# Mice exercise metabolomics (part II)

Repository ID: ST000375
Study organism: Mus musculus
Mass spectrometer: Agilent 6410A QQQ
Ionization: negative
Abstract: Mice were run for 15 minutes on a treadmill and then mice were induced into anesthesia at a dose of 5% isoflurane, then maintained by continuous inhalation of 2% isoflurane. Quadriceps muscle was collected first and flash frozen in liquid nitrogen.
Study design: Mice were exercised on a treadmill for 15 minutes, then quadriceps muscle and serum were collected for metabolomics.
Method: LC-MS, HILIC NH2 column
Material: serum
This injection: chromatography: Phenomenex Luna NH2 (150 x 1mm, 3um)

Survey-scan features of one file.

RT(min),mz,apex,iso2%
19.85,287.915,3.1e3,-
19.91,208.939,2.2e4,-
19.91,136.942,3.1e3,-
19.98,345.013,6.7e3,-
20.05,287.915,2.8e3,-
20.08,336.902,5.5e3,-
20.10,210.936,9.3e3,-
20.10,136.939,2.9e3,-
20.16,172.962,1.9e4,-
20.16,330.924,2.8e3,-
20.20,255.238,3.9e3,-
20.21,234.927,3.8e3,-
20.21,487.291,2.7e3,-
20.25,442.018,3.2e3,-
20.26,286.919,1.7e4,-
20.26,808.120,6.9e3,17
20.26,442.024,3.3e3,-
20.28,175.046,1.1e4,-
20.28,403.557,3.2e3,-
20.33,255.235,3.5e3,-
20.35,210.939,9.3e3,-
20.38,208.939,2.1e4,-
20.40,364.897,3.8e3,-
20.41,175.048,1.1e4,-
20.41,207.072,6.9e3,-
20.41,233.929,4.3e3,-
20.41,310.906,2.7e3,-
20.43,287.919,2.7e3,-
20.50,297.831,2.3e3,-
20.51,173.963,2.7e3,-
20.53,247.046,4.9e3,-
20.58,154.952,1.1e4,-
20.61,288.913,7.8e3,-
20.65,258.926,6.8e3,-
20.65,255.236,4.0e3,-
20.66,172.961,2.1e4,-
20.70,396.865,2.5e3,-
20.71,286.914,1.6e4,-
20.76,232.928,2.5e4,-
20.76,287.914,2.5e3,-
20.80,312.912,4.4e3,-
20.80,396.869,2.6e3,-
20.80,314.909,2.4e3,-
20.81,175.045,1.1e4,-
20.81,119.035,2.6e3,-
20.83,292.895,4.1e3,-
20.86,154.950,1.1e4,-
20.88,207.074,6.7e3,-
20.90,396.869,2.7e3,-
20.91,288.914,7.5e3,-
20.96,286.917,1.5e4,-
20.96,247.046,4.6e3,-
20.96,173.962,2.7e3,-
21.00,234.928,3.6e3,-
21.03,209.940,2.3e3,-
21.05,233.930,3.9e3,-
21.06,258.927,7.1e3,-
21.06,136.940,3.4e3,-
21.11,287.918,2.8e3,-
21.20,154.954,1.0e4,-
21.21,210.936,8.6e3,-
21.21,214.919,2.4e3,-
21.26,173.962,3.0e3,-
21.28,312.912,4.8e3,-
21.31,208.940,2.0e4,-
21.33,249.042,2.3e3,-
21.35,136.940,3.5e3,-
21.36,286.916,1.6e4,-
21.36,288.914,7.2e3,-
21.38,336.903,7.1e3,-
21.40,207.076,7.2e3,-
21.41,174.959,2.7e3,-
21.45,232.931,2.4e4,-
21.45,208.942,1.9e4,-
21.45,286.918,1.4e4,-
21.46,232.928,2.6e4,-
21.50,136.943,3.8e3,-
21.56,288.916,7.0e3,-
21.60,234.926,3.4e3,-
21.60,119.035,2.8e3,-
21.63,233.931,3.9e3,-
21.65,287.918,2.6e3,-
21.68,209.937,2.4e3,-
21.70,505.991,2.5e3,-
21.73,208.939,1.9e4,-
21.73,175.046,1.3e4,-
21.75,312.913,5.0e3,-
21.75,173.964,2.8e3,-
21.76,286.915,1.5e4,-
21.86,232.929,2.4e4,-
21.88,336.900,6.8e3,-
21.96,292.895,3.7e3,-
22.00,172.961,2.3e4,-
22.05,364.893,3.2e3,-
22.06,249.042,2.3e3,-
22.11,312.912,5.9e3,-
22.13,288.914,6.5e3,-
22.18,233.928,4.5e3,-
22.20,172.964,2.3e4,-
22.21,154.951,1.2e4,-
22.21,210.936,8.3e3,-
22.23,175.050,1.3e4,-
22.23,234.930,3.5e3,-
22.26,136.941,3.9e3,-
22.26,255.236,3.6e3,-
22.28,258.927,8.9e3,-
22.30,247.046,5.1e3,-
22.31,337.902,2.4e3,-
22.33,396.869,3.4e3,-
22.35,210.934,8.4e3,-
22.40,286.915,1.3e4,-
22.40,173.961,2.9e3,-
22.40,310.905,2.6e3,-
22.41,258.924,8.2e3,-
22.41,330.923,3.7e3,-
22.41,257.931,2.3e3,-
22.45,208.939,1.9e4,-
22.46,310.909,2.4e3,-
22.55,154.951,1.3e4,-
22.56,255.239,3.4e3,-
22.58,364.890,2.9e3,-
22.60,330.922,4.1e3,-
22.65,247.046,4.9e3,-
22.68,119.034,2.6e3,-
22.70,286.916,1.4e4,-
22.70,136.941,4.4e3,-
22.71,396.869,3.6e3,-
22.73,364.895,2.6e3,-
22.75,310.906,2.5e3,-
22.76,232.929,2.3e4,-
22.76,233.928,4.1e3,-
22.78,312.912,5.2e3,-
22.81,258.929,9.0e3,-
22.83,172.965,2.4e4,-
22.83,232.932,2.2e4,-
22.83,257.932,2.5e3,-
22.86,255.236,3.3e3,-
22.86,174.959,2.7e3,-
22.90,207.073,9.3e3,-
22.91,210.936,7.5e3,-
22.91,292.896,3.4e3,-
22.93,234.926,3.7e3,-
22.95,173.962,3.3e3,-
22.98,336.903,8.2e3,-
22.98,257.928,2.4e3,-
23.05,258.925,8.9e3,-
23.05,233.930,3.5e3,-
23.11,136.943,4.6e3,-
23.11,234.929,3.2e3,-
23.15,255.240,3.3e3,-
23.15,173.965,2.7e3,-
23.16,175.047,1.4e4,-
23.23,249.040,2.4e3,-
23.26,210.934,8.0e3,-
23.26,174.958,2.7e3,-
23.28,255.236,3.0e3,-
23.30,314.910,2.7e3,-
23.31,234.928,3.3e3,-
23.35,336.901,8.0e3,-
23.35,174.962,2.6e3,-
23.38,310.906,2.6e3,-
23.40,396.868,3.9e3,-
23.40,173.964,3.0e3,-
23.45,288.912,6.0e3,-
23.48,292.895,4.0e3,-
23.51,175.047,1.4e4,-
23.58,336.903,8.3e3,-
23.60,136.940,4.5e3,-
23.63,258.926,9.1e3,-
23.65,287.915,2.4e3,-
23.68,172.961,2.7e4,-
23.68,255.238,3.3e3,-
23.68,337.902,2.4e3,-
23.71,232.929,2.3e4,-
23.75,173.962,3.4e3,-
23.75,174.961,2.8e3,-
23.76,174.959,2.9e3,-
23.81,234.924,2.8e3,-
23.83,232.926,2.2e4,-
23.85,249.042,2.3e3,-
23.86,336.900,7.9e3,-
23.86,210.936,7.9e3,-
23.86,292.893,3.3e3,-
23.91,247.045,6.0e3,-
23.93,233.929,3.6e3,-
23.96,172.964,2.8e4,-
23.96,258.928,8.8e3,-
23.96,234.928,3.5e3,-
23.98,314.911,2.4e3,-
23.98,287.918,2.3e3,-
24.00,292.897,3.6e3,-
24.03,980.017,8.1e4,-
24.03,955.972,2.4e4,-
24.03,982.015,4.0e3,-
24.05,119.036,9.9e3,-
24.18,154.950,1.5e4,-
24.18,286.914,1.3e4,-
24.21,336.903,7.9e3,-
24.21,210.938,7.7e3,-
24.21,396.870,3.6e3,-
24.26,287.917,2.4e3,-
24.28,234.925,2.9e3,-
24.31,247.044,5.4e3,-
24.33,233.931,3.8e3,-
24.35,208.940,1.8e4,-
24.36,336.901,7.7e3,-
24.36,210.934,7.6e3,-
24.38,258.924,8.7e3,-
24.38,312.911,5.5e3,-
24.40,172.963,2.8e4,-
24.40,249.042,2.6e3,-
24.41,288.913,5.6e3,-
24.46,292.898,3.0e3,-
24.46,174.961,2.7e3,-
24.51,292.897,3.4e3,-
24.53,232.930,2.2e4,-
24.53,312.914,5.4e3,-
24.53,314.914,2.5e3,-
24.55,312.911,5.2e3,-
24.58,286.918,1.3e4,-
24.58,136.943,5.0e3,-
24.61,175.047,1.6e4,-
24.63,174.961,2.9e3,-
24.66,330.924,4.1e3,-
24.66,233.928,3.9e3,-
24.71,208.941,1.8e4,-
24.71,257.929,2.8e3,-
24.73,249.045,2.6e3,-
24.73,310.907,2.5e3,-
24.73,337.907,2.3e3,-
24.75,172.963,2.8e4,-
24.75,247.048,5.9e3,-
24.76,210.939,8.1e3,-
24.78,175.049,1.5e4,-
24.80,119.033,2.6e3,-
24.85,233.928,3.5e3,-
24.88,208.938,1.6e4,-
24.88,286.916,1.1e4,-
24.91,335.907,2.4e3,-
24.93,233.931,3.8e3,-
24.95,209.939,2.4e3,-
25.01,314.910,2.9e3,-
25.10,136.941,4.9e3,-
25.10,173.962,3.4e3,-
25.11,292.895,3.3e3,-
25.11,249.043,2.6e3,-
25.16,286.918,1.2e4,-
25.16,288.915,6.3e3,-
25.26,208.940,1.8e4,-
25.26,175.048,1.7e4,-
25.28,174.960,3.3e3,-
25.28,257.931,2.5e3,-
25.30,232.929,2.1e4,16
25.30,287.917,2.3e3,-
25.31,154.952,1.6e4,-
25.31,207.074,9.5e3,-
25.33,172.963,2.9e4,-
25.35,255.239,3.4e3,-
25.36,312.913,5.6e3,-
25.36,119.035,2.7e3,-
25.45,258.929,8.8e3,-
25.45,292.900,3.0e3,-
25.45,255.242,2.9e3,-
25.46,232.933,2.1e4,-
25.46,208.942,1.9e4,-
25.48,172.966,2.7e4,-
25.48,173.965,3.4e3,-
25.48,209.943,2.6e3,-
25.50,154.955,1.6e4,-
25.56,136.940,4.1e3,-
25.56,330.926,3.9e3,-
25.58,314.910,2.6e3,-
25.60,172.962,3.1e4,-
25.60,210.937,7.9e3,-
25.63,233.929,3.5e3,-
25.66,173.962,3.6e3,-
25.70,232.929,2.1e4,-
25.71,208.939,1.8e4,-
25.71,174.960,3.2e3,-
25.75,292.897,3.3e3,-
25.78,154.952,1.6e4,-
25.78,207.074,9.7e3,-
25.80,175.048,1.7e4,-
25.80,249.043,2.7e3,-
25.81,255.238,3.4e3,-
25.85,286.917,1.2e4,-
25.85,209.939,2.5e3,-
25.90,176.051,2.3e3,-
25.91,234.927,3.5e3,-
25.93,208.944,1.8e4,-
25.93,207.079,9.8e3,-
25.93,174.966,2.8e3,-
25.96,258.931,8.1e3,-
25.98,255.243,3.3e3,-
26.00,207.074,9.6e3,-
26.00,288.912,6.1e3,-
26.01,396.870,3.3e3,-
26.05,208.939,1.8e4,-
26.06,233.930,4.2e3,-
26.08,966.002,8.9e3,-
26.11,175.047,1.7e4,-
26.15,247.047,6.7e3,-
26.16,173.963,3.8e3,-
26.18,255.238,3.1e3,-
26.30,257.932,2.5e3,-
26.31,330.924,4.0e3,-
26.31,310.906,2.3e3,-
26.38,336.903,6.7e3,-
26.51,174.962,2.9e3,-
26.63,232.930,2.2e4,-
26.63,234.929,3.4e3,-
26.65,286.917,1.3e4,-
26.70,292.898,3.3e3,-
26.70,364.894,3.1e3,-
26.73,174.962,3.4e3,-
26.78,287.918,2.6e3,-
26.78,297.829,2.4e3,-
26.80,154.953,1.8e4,-
26.80,336.907,3.7e3,-
26.81,292.898,2.7e3,-
26.83,172.964,3.2e4,-
26.83,503.283,3.2e3,-
26.83,255.829,2.9e3,-
26.86,136.942,5.0e3,-
26.88,208.940,2.2e4,-
26.90,173.964,3.6e3,-
26.91,249.043,4.6e3,-
26.91,235.189,3.1e3,-
26.93,210.938,9.5e3,-
26.93,487.289,4.9e3,59
26.96,209.941,2.7e3,-
27.03,249.039,6.4e3,-
27.03,265.156,4.9e3,-
27.03,433.302,3.4e3,-
27.03,285.108,3.2e3,-
27.03,227.210,2.9e3,-
27.03,297.831,2.4e3,-
27.05,255.238,8.9e3,-
27.08,248.980,2.7e4,-
27.11,339.040,2.5e3,-
27.13,283.270,3.9e3,-
27.13,255.827,3.1e3,-
27.16,285.106,2.5e3,-
27.25,257.825,2.9e3,-
27.30,285.109,2.4e3,-
27.31,134.900,2.7e3,-
27.40,157.130,2.7e3,-
27.43,325.026,3.3e3,-
27.51,257.829,2.3e3,-
27.53,288.916,6.2e3,-
27.63,312.913,2.7e3,-
27.86,258.925,3.5e3,-
27.86,157.127,2.6e3,-
27.95,336.906,2.4e3,-
27.98,261.064,3.8e3,48
28.00,193.061,2.3e3,-
28.03,288.918,5.0e3,-
28.05,325.024,2.4e3,-
28.06,249.047,4.6e3,-
28.06,157.131,2.4e3,-
28.15,336.903,2.3e3,-
28.25,258.927,3.7e3,-
28.31,154.951,7.1e3,-
28.31,258.924,2.8e3,-
28.35,285.106,3.5e3,-
28.36,234.928,2.9e3,-
28.38,325.024,2.5e3,-
28.48,232.929,1.4e4,-
28.48,194.911,3.2e3,-
28.65,154.952,6.6e3,-
28.68,210.936,7.7e3,-
28.71,175.049,2.6e4,-
28.73,194.911,3.0e3,-
28.76,208.077,2.8e3,-
28.83,193.059,2.5e3,-
28.91,288.913,4.5e3,-
28.98,233.928,2.4e3,-
29.01,288.911,4.3e3,-
29.08,261.062,4.0e3,-
29.13,249.042,5.4e3,-
29.15,157.126,2.6e3,-
29.16,208.076,2.5e3,-
29.21,248.978,4.4e3,-
29.25,249.044,5.5e3,-
29.38,175.047,2.8e4,-
29.41,207.075,1.8e4,-
29.43,176.050,3.9e3,-
29.55,325.023,2.6e3,-
29.56,312.912,2.3e3,-
29.65,157.128,3.2e3,-
29.66,258.925,3.3e3,-
29.76,210.936,6.9e3,-
29.80,208.075,2.7e3,-
29.98,325.024,2.3e3,-
30.20,154.955,5.3e3,-
30.30,261.061,4.3e3,-
30.38,208.076,3.0e3,-
30.38,325.023,2.5e3,-
30.40,247.046,1.4e4,-
30.48,248.977,6.2e3,-
